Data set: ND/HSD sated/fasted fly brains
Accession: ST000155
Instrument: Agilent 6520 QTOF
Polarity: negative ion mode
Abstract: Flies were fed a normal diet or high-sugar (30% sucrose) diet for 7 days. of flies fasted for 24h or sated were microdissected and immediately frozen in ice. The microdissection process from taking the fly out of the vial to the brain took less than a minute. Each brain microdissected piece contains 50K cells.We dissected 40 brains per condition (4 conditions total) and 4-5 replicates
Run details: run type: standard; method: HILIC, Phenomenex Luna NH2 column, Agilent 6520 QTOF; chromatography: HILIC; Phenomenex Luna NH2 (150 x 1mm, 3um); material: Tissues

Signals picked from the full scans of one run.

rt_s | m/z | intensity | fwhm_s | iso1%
1310 | 255.233 | 1.2e3 | 91 | -
1310 | 176.042 | 8.0e2 | 17 | -
1310 | 177.039 | 5.5e2 | 15 | -
1310 | 416.268 | 5.2e2 | 37 | -
1311 | 167.023 | 8.6e2 | 43 | -
1311 | 275.881 | 5.4e2 | 41 | -
1312 | 329.032 | 8.7e2 | 39 | -
1312 | 596.795 | 7.5e2 | 17 | -
1312 | 233.040 | 7.1e2 | 7 | -
1312 | 339.894 | 6.8e2 | 19 | -
1312 | 366.892 | 5.6e2 | 8 | -
1313 | 196.905 | 1.2e3 | 19 | -
1313 | 1000.927 | 1.0e3 | 7 | -
1313 | 353.855 | 9.3e2 | 8 | -
1313 | 502.838 | 6.4e2 | 20 | -
1313 | 658.789 | 6.4e2 | 67 | -
1313 | 560.809 | 6.0e2 | 12 | -
1313 | 494.937 | 5.4e2 | 26 | -
1314 | 413.873 | 9.3e2 | 16 | -
1314 | 655.793 | 7.8e2 | 35 | -
1314 | 143.106 | 6.7e2 | 22 | -
1314 | 195.938 | 6.1e2 | 9 | -
1315 | 595.785 | 8.9e2 | 25 | -
1315 | 176.978 | 8.2e2 | 11 | -
1315 | 399.866 | 7.6e2 | 30 | -
1315 | 628.743 | 6.3e2 | 8 | -
1315 | 554.821 | 5.5e2 | 10 | -
1317 | 374.853 | 9.4e2 | 63 | 32
1317 | 366.886 | 8.3e2 | 22 | -
1317 | 596.804 | 6.4e2 | 12 | -
1317 | 276.931 | 6.2e2 | 10 | -
1317 | 248.868 | 5.2e2 | 7 | -
1318 | 550.766 | 7.7e2 | 59 | -
1319 | 254.909 | 1.1e3 | 9 | -
1319 | 554.812 | 7.4e2 | 24 | -
1319 | 171.138 | 6.4e2 | 8 | -
1319 | 254.955 | 6.0e2 | 7 | -
1320 | 431.834 | 7.4e2 | 22 | -
1320 | 313.900 | 5.6e2 | 7 | -
1321 | 165.135 | 1.1e3 | 26 | -
1321 | 442.873 | 5.8e2 | 9 | -
1321 | 313.906 | 5.6e2 | 13 | -
1322 | 330.906 | 1.0e3 | 12 | -
1322 | 354.855 | 1.0e3 | 25 | -
1322 | 372.968 | 8.7e2 | 12 | -
1322 | 350.855 | 6.3e2 | 17 | -
1322 | 672.750 | 5.6e2 | 24 | -
1323 | 517.848 | 1.1e3 | 12 | -
1323 | 143.108 | 7.8e2 | 91 | -
1323 | 339.897 | 6.3e2 | 5 | -
1323 | 390.869 | 6.0e2 | 25 | -
1324 | 196.907 | 1.3e3 | 9 | -
1324 | 374.860 | 8.5e2 | 12 | -
1324 | 252.923 | 8.3e2 | 28 | -
1324 | 596.803 | 7.6e2 | 12 | -
1324 | 613.784 | 7.2e2 | 7 | -
1324 | 248.973 | 5.6e2 | 10 | -
1325 | 198.955 | 9.5e2 | 35 | -
1325 | 287.909 | 8.4e2 | 13 | -
1325 | 116.025 | 6.7e2 | 23 | -
1325 | 760.766 | 6.1e2 | 65 | -
1325 | 640.774 | 6.1e2 | 10 | -
1326 | 379.907 | 7.7e2 | 23 | -
1326 | 235.922 | 6.0e2 | 11 | -
1326 | 735.772 | 5.2e2 | 12 | -
1327 | 212.916 | 1.1e3 | 27 | -
1327 | 134.972 | 1.0e3 | 70 | -
1327 | 358.884 | 1.0e3 | 14 | -
1327 | 171.139 | 9.1e2 | 12 | -
1328 | 196.903 | 1.3e3 | 5 | -
1328 | 1000.924 | 1.2e3 | 48 | -
1328 | 285.099 | 6.3e2 | 19 | -
1328 | 216.912 | 5.9e2 | 7 | -
1329 | 557.861 | 7.7e2 | 8 | -
1330 | 635.840 | 6.6e2 | 10 | -
1331 | 497.894 | 1.1e3 | 11 | 36
1331 | 575.873 | 5.9e2 | 11 | -
1332 | 497.901 | 1.1e3 | 14 | 37
1332 | 373.857 | 5.2e2 | 12 | -
1333 | 416.271 | 6.6e2 | 16 | -
1333 | 461.874 | 6.0e2 | 15 | -
1334 | 557.867 | 1.0e3 | 12 | -
1334 | 760.765 | 6.8e2 | 9 | 61
1335 | 499.846 | 8.8e2 | 33 | -
1335 | 419.919 | 7.8e2 | 6 | -
1335 | 383.899 | 7.8e2 | 11 | -
1335 | 168.967 | 7.1e2 | 10 | -
1335 | 175.948 | 5.4e2 | 7 | -
1336 | 287.913 | 1.3e3 | 41 | -
1336 | 354.851 | 1.0e3 | 9 | -
1336 | 734.766 | 7.2e2 | 18 | -
1336 | 330.845 | 6.2e2 | 14 | -
1337 | 255.235 | 7.2e2 | 8 | -
1337 | 177.037 | 5.5e2 | 9 | -
1338 | 254.905 | 1.1e3 | 38 | -
1338 | 330.904 | 1.0e3 | 16 | -
1338 | 275.881 | 5.9e2 | 20 | -
1338 | 235.918 | 5.5e2 | 12 | -
1339 | 212.913 | 8.0e2 | 7 | -
1339 | 208.069 | 6.5e2 | 7 | -
1339 | 248.868 | 5.9e2 | 9 | -
1340 | 596.813 | 9.3e2 | 11 | -
1340 | 553.814 | 9.1e2 | 7 | -
1340 | 339.899 | 8.7e2 | 22 | -
1340 | 270.929 | 8.2e2 | 18 | -
1340 | 167.025 | 7.4e2 | 42 | -
1340 | 276.880 | 7.3e2 | 21 | -
1341 | 413.873 | 9.2e2 | 17 | -
1341 | 254.958 | 7.5e2 | 8 | -
1341 | 431.834 | 6.9e2 | 14 | -
1341 | 285.095 | 6.2e2 | 8 | -
1342 | 358.880 | 1.2e3 | 102 | -
1342 | 655.798 | 7.4e2 | 9 | -
1342 | 193.056 | 5.3e2 | 5 | -
1343 | 379.904 | 7.1e2 | 9 | -
1343 | 622.823 | 6.8e2 | 23 | -
1344 | 168.963 | 6.7e2 | 25 | -
1344 | 613.784 | 6.1e2 | 29 | -
1346 | 285.046 | 5.7e2 | 17 | -
1346 | 271.881 | 5.4e2 | 28 | -
1346 | 614.786 | 5.3e2 | 11 | -
1347 | 186.977 | 1.3e3 | 29 | -
1347 | 413.825 | 1.1e3 | 9 | -
1347 | 252.923 | 9.1e2 | 24 | -
1347 | 478.837 | 7.2e2 | 24 | -
1347 | 595.791 | 7.1e2 | 11 | -
1347 | 350.857 | 6.3e2 | 27 | -
1347 | 422.859 | 5.4e2 | 12 | -
1348 | 175.957 | 6.1e2 | 21 | -
1349 | 115.076 | 5.5e2 | 32 | -
1350 | 502.837 | 5.9e2 | 24 | -
1350 | 345.005 | 5.6e2 | 13 | -
1351 | 174.059 | 6.4e2 | 34 | -
1351 | 431.833 | 6.3e2 | 15 | -
1351 | 313.903 | 5.6e2 | 15 | -
1351 | 708.781 | 5.5e2 | 18 | -
1351 | 295.886 | 5.3e2 | 21 | -
1352 | 212.915 | 1.1e3 | 22 | -
1352 | 432.832 | 9.1e2 | 20 | -
1352 | 188.903 | 5.3e2 | 21 | -
1353 | 519.848 | 1.3e3 | 82 | -
1353 | 216.914 | 7.1e2 | 23 | -
1353 | 235.921 | 5.4e2 | 9 | -
1354 | 196.904 | 1.2e3 | 9 | -
1354 | 134.972 | 1.1e3 | 69 | -
1354 | 141.017 | 8.5e2 | 31 | -
1354 | 501.838 | 8.4e2 | 61 | -
1354 | 864.733 | 5.5e2 | 9 | -
1354 | 400.860 | 5.3e2 | 11 | -
1354 | 209.933 | 5.2e2 | 11 | -
1355 | 550.769 | 8.9e2 | 80 | -
1355 | 373.861 | 5.3e2 | 19 | -
1356 | 253.018 | 6.3e2 | 24 | -
1357 | 499.839 | 9.5e2 | 11 | -
1357 | 345.003 | 5.9e2 | 16 | -
1357 | 249.021 | 5.2e2 | 28 | -
1358 | 716.755 | 5.7e2 | 15 | -
1358 | 698.754 | 5.3e2 | 37 | -
1359 | 399.862 | 1.0e3 | 67 | -
1359 | 640.782 | 6.3e2 | 86 | -
1359 | 551.816 | 5.8e2 | 32 | -
1360 | 176.977 | 1.0e3 | 26 | -
1360 | 313.899 | 5.9e2 | 12 | -
1362 | 254.907 | 1.3e3 | 28 | -
1362 | 330.901 | 1.1e3 | 6 | -
1362 | 339.899 | 8.1e2 | 6 | -
1362 | 492.801 | 7.8e2 | 38 | -
1362 | 283.263 | 5.6e2 | 30 | -
1362 | 683.782 | 5.5e2 | 6 | -
1363 | 416.872 | 1.1e3 | 76 | -
1363 | 209.935 | 5.5e2 | 9 | -
1363 | 296.881 | 5.2e2 | 23 | -
1364 | 761.772 | 5.9e2 | 13 | -
1364 | 366.888 | 5.7e2 | 6 | -
1364 | 330.846 | 5.7e2 | 7 | -
1365 | 287.909 | 9.3e2 | 19 | -
1365 | 622.821 | 7.3e2 | 23 | -
1365 | 426.022 | 6.7e2 | 9 | -
1365 | 658.793 | 6.5e2 | 22 | -
1366 | 354.857 | 1.2e3 | 43 | -
1366 | 432.826 | 6.4e2 | 12 | -
1367 | 554.815 | 9.4e2 | 25 | -
1367 | 1002.929 | 9.1e2 | 14 | -
1367 | 672.751 | 6.3e2 | 47 | -
1368 | 233.046 | 8.0e2 | 10 | -
1368 | 276.927 | 7.2e2 | 14 | -
1368 | 208.070 | 7.1e2 | 28 | -
1368 | 175.958 | 5.9e2 | 11 | -
1369 | 413.875 | 1.1e3 | 12 | -
1369 | 390.869 | 7.1e2 | 16 | -
1369 | 431.829 | 6.3e2 | 15 | -
1370 | 1000.932 | 1.1e3 | 9 | -
1370 | 314.891 | 1.1e3 | 11 | -
1370 | 373.863 | 7.1e2 | 20 | -
1370 | 613.789 | 7.0e2 | 11 | -
1370 | 356.992 | 6.7e2 | 19 | -
1370 | 276.883 | 6.7e2 | 10 | -
1370 | 248.873 | 5.8e2 | 8 | -
1371 | 478.836 | 9.2e2 | 14 | -
1371 | 254.953 | 7.8e2 | 7 | -
1371 | 276.877 | 7.8e2 | 44 | -
1371 | 253.020 | 6.8e2 | 12 | -
1371 | 313.904 | 5.3e2 | 7 | -
1372 | 287.912 | 1.0e3 | 65 | -
1372 | 339.899 | 1.0e3 | 9 | -
1372 | 596.803 | 9.4e2 | 26 | -
1372 | 350.853 | 6.1e2 | 8 | -
1372 | 362.897 | 5.6e2 | 15 | -
1373 | 212.914 | 1.1e3 | 18 | -
1373 | 275.878 | 9.5e2 | 16 | -
1373 | 285.050 | 7.0e2 | 14 | -
1373 | 168.964 | 5.6e2 | 27 | -
1374 | 176.980 | 7.2e2 | 10 | -
1374 | 192.953 | 6.7e2 | 8 | -
1374 | 235.921 | 5.2e2 | 16 | -
1375 | 595.782 | 1.1e3 | 14 | -
1375 | 208.068 | 6.5e2 | 17 | -
1375 | 733.772 | 6.5e2 | 12 | -
1376 | 838.743 | 6.7e2 | 24 | -
1377 | 477.843 | 9.4e2 | 10 | -
1377 | 276.933 | 7.1e2 | 6 | -
1378 | 295.887 | 5.4e2 | 9 | -
1379 | 613.783 | 5.8e2 | 7 | -
1379 | 807.992 | 5.6e2 | 23 | -
1379 | 174.059 | 5.6e2 | 32 | -
1380 | 254.959 | 8.2e2 | 5 | -
1380 | 432.832 | 7.8e2 | 15 | -
1380 | 295.891 | 7.1e2 | 16 | -
1380 | 330.849 | 6.5e2 | 7 | -
1380 | 332.892 | 5.8e2 | 7 | -
1381 | 150.935 | 1.2e3 | 17 | -
1381 | 253.018 | 6.0e2 | 15 | -
1382 | 596.800 | 8.9e2 | 6 | -
1383 | 252.922 | 1.1e3 | 8 | -
1384 | 197.039 | 1.3e3 | 34 | -
1384 | 285.046 | 8.0e2 | 10 | -
1384 | 356.844 | 6.8e2 | 12 | -
1384 | 726.787 | 6.4e2 | 44 | -
1385 | 152.932 | 8.3e2 | 112 | -
1386 | 1002.916 | 9.9e2 | 10 | -
1386 | 1030.013 | 8.9e2 | 179 | -
1386 | 613.787 | 7.5e2 | 24 | -
1386 | 864.739 | 6.1e2 | 11 | -
1387 | 175.954 | 7.4e2 | 20 | -
1387 | 216.914 | 6.1e2 | 34 | -
1387 | 381.905 | 5.9e2 | 24 | -
1389 | 364.890 | 1.3e3 | 58 | -
1389 | 596.813 | 1.2e3 | 22 | -
1389 | 168.961 | 6.1e2 | 19 | -
1389 | 435.083 | 5.6e2 | 21 | -
1390 | 374.856 | 9.7e2 | 29 | -
1390 | 551.817 | 7.5e2 | 34 | -
1390 | 390.866 | 7.0e2 | 9 | -
1391 | 400.860 | 8.0e2 | 35 | -
1391 | 551.810 | 5.8e2 | 26 | -
1391 | 382.958 | 5.4e2 | 8 | -
1391 | 120.038 | 5.2e2 | 17 | -
1392 | 442.869 | 1.3e3 | 104 | -
1392 | 275.881 | 9.0e2 | 69 | -
1393 | 330.906 | 1.2e3 | 14 | -
1393 | 502.834 | 8.4e2 | 39 | -
1393 | 622.826 | 7.7e2 | 26 | -
1393 | 330.845 | 6.4e2 | 11 | -
1394 | 404.976 | 7.0e2 | 9 | -
1394 | 366.987 | 6.3e2 | 11 | -
1394 | 716.759 | 6.3e2 | 12 | -
1394 | 983.999 | 5.9e2 | 75 | -
1395 | 681.793 | 6.8e2 | 62 | -
1395 | 544.845 | 6.0e2 | 37 | -
1396 | 537.808 | 8.6e2 | 75 | -
1396 | 165.135 | 7.6e2 | 141 | -
1396 | 276.882 | 7.1e2 | 12 | -
1396 | 630.793 | 7.0e2 | 54 | -
1397 | 501.838 | 1.1e3 | 48 | -
1397 | 208.068 | 1.0e3 | 19 | -
1397 | 248.973 | 6.2e2 | 9 | -
1397 | 452.826 | 6.0e2 | 21 | -
1397 | 699.786 | 5.7e2 | 25 | -
1397 | 235.922 | 5.6e2 | 9 | -
1397 | 350.857 | 5.2e2 | 19 | -
1398 | 1000.924 | 1.3e3 | 34 | -
1398 | 560.805 | 1.1e3 | 51 | -
1398 | 198.955 | 9.8e2 | 67 | -
1398 | 313.901 | 7.8e2 | 28 | -
1398 | 337.064 | 6.2e2 | 18 | -
1398 | 319.888 | 5.4e2 | 27 | -
1398 | 312.981 | 5.3e2 | 11 | -
1399 | 371.867 | 1.3e3 | 107 | -
1399 | 339.895 | 9.8e2 | 63 | -
1399 | 761.764 | 7.6e2 | 14 | -
1400 | 295.890 | 6.9e2 | 11 | -
1400 | 786.761 | 6.1e2 | 19 | -
1401 | 581.809 | 6.4e2 | 10 | -
1401 | 698.754 | 5.9e2 | 30 | -
1401 | 177.041 | 5.5e2 | 15 | -
1402 | 252.923 | 1.0e3 | 10 | -
1402 | 516.806 | 8.5e2 | 10 | -
1402 | 554.820 | 8.1e2 | 8 | -
1402 | 597.809 | 7.2e2 | 23 | -
1402 | 672.755 | 6.8e2 | 32 | -
1402 | 174.060 | 6.3e2 | 12 | -
1402 | 320.888 | 6.3e2 | 9 | -
1402 | 248.975 | 5.5e2 | 6 | -
1402 | 291.081 | 5.4e2 | 7 | -
1403 | 171.139 | 6.7e2 | 60 | -
1403 | 356.846 | 6.1e2 | 17 | -
1404 | 233.058 | 6.9e2 | 8 | -
1404 | 812.749 | 5.8e2 | 21 | -
1405 | 354.855 | 1.3e3 | 34 | -
1405 | 186.976 | 1.1e3 | 7 | -
1405 | 276.929 | 8.5e2 | 18 | -
1405 | 332.891 | 7.1e2 | 11 | -
1405 | 761.769 | 7.0e2 | 9 | -
1405 | 330.848 | 6.2e2 | 15 | -
1406 | 345.006 | 9.7e2 | 13 | -
1406 | 143.105 | 6.6e2 | 7 | -
1406 | 408.876 | 5.9e2 | 10 | -
1406 | 538.802 | 5.6e2 | 26 | -
1407 | 350.855 | 5.8e2 | 21 | -
1407 | 400.864 | 5.7e2 | 14 | -
1407 | 559.809 | 5.4e2 | 22 | -
1408 | 211.920 | 5.9e2 | 16 | -
1408 | 340.893 | 5.8e2 | 11 | -
1409 | 734.768 | 1.0e3 | 91 | -
1409 | 366.885 | 8.0e2 | 26 | -
1409 | 690.761 | 6.4e2 | 52 | -
1409 | 699.795 | 5.5e2 | 12 | -
1410 | 613.780 | 6.5e2 | 12 | -
1410 | 271.877 | 6.3e2 | 10 | -
1410 | 381.904 | 6.2e2 | 15 | -
1411 | 581.813 | 7.6e2 | 28 | -
1411 | 296.880 | 5.5e2 | 7 | -
1412 | 356.851 | 6.0e2 | 9 | -
1412 | 726.789 | 5.2e2 | 10 | -
1413 | 630.791 | 8.5e2 | 45 | 55
1413 | 192.952 | 7.1e2 | 7 | -
1414 | 596.808 | 1.3e3 | 21 | -
1414 | 700.795 | 8.6e2 | 61 | -
1414 | 195.941 | 5.5e2 | 11 | -
1415 | 285.048 | 7.7e2 | 23 | -
1415 | 295.886 | 6.4e2 | 29 | -
1415 | 319.884 | 6.0e2 | 15 | -
1416 | 390.866 | 8.4e2 | 16 | -
1416 | 432.835 | 7.3e2 | 11 | -
1417 | 364.888 | 1.1e3 | 15 | -
1417 | 431.834 | 8.2e2 | 64 | -
1417 | 366.892 | 5.9e2 | 18 | -
1417 | 864.730 | 5.6e2 | 16 | -
1418 | 683.788 | 7.6e2 | 47 | -
1418 | 379.904 | 6.4e2 | 7 | -
1419 | 551.808 | 7.3e2 | 9 | -
1419 | 435.084 | 5.6e2 | 15 | -
1419 | 597.810 | 5.5e2 | 8 | -
1420 | 343.996 | 1.2e3 | 27 | -
1420 | 339.894 | 1.0e3 | 31 | -
1420 | 762.763 | 5.3e2 | 101 | -
1421 | 134.974 | 1.1e3 | 10 | -
1421 | 235.922 | 6.5e2 | 13 | -
1421 | 400.864 | 5.8e2 | 11 | -
1421 | 320.884 | 5.2e2 | 11 | -
1422 | 209.934 | 9.6e2 | 38 | -
1422 | 254.955 | 9.3e2 | 19 | -
1422 | 759.769 | 8.3e2 | 55 | -
1422 | 491.800 | 7.7e2 | 121 | -
1422 | 804.762 | 5.9e2 | 56 | -
1422 | 654.750 | 5.9e2 | 18 | -
1423 | 1000.923 | 1.2e3 | 61 | -
1423 | 253.019 | 7.6e2 | 38 | -
1423 | 276.881 | 7.3e2 | 11 | -
1423 | 452.825 | 6.8e2 | 26 | -
1423 | 313.899 | 6.6e2 | 15 | -
1423 | 216.918 | 6.1e2 | 32 | -
1423 | 733.764 | 5.6e2 | 8 | -
1424 | 186.977 | 1.3e3 | 14 | -
1424 | 176.978 | 8.5e2 | 26 | -
1424 | 716.761 | 6.8e2 | 42 | 70
1424 | 726.789 | 6.0e2 | 18 | -
1424 | 337.063 | 6.0e2 | 19 | -
1425 | 681.793 | 9.0e2 | 47 | -
1425 | 296.879 | 6.3e2 | 13 | -
1425 | 285.099 | 6.0e2 | 29 | -
1425 | 812.753 | 5.8e2 | 12 | -
1425 | 123.034 | 5.7e2 | 19 | -
1426 | 339.898 | 1.0e3 | 10 | -
1426 | 175.955 | 8.2e2 | 38 | -
1426 | 502.842 | 8.2e2 | 9 | -
1426 | 313.052 | 7.3e2 | 11 | -
1426 | 621.827 | 7.2e2 | 6 | -
1426 | 381.904 | 6.3e2 | 29 | -
1427 | 596.816 | 1.2e3 | 5 | -
1427 | 1002.928 | 8.3e2 | 12 | -
1427 | 735.769 | 6.7e2 | 54 | -
1427 | 736.766 | 5.7e2 | 20 | -
1427 | 197.902 | 5.4e2 | 7 | -
1428 | 120.038 | 5.6e2 | 39 | -
1429 | 330.848 | 8.7e2 | 18 | -
1429 | 332.883 | 6.4e2 | 9 | -
1430 | 283.264 | 7.3e2 | 20 | -
1430 | 143.108 | 6.8e2 | 17 | -
1430 | 373.860 | 6.2e2 | 59 | -
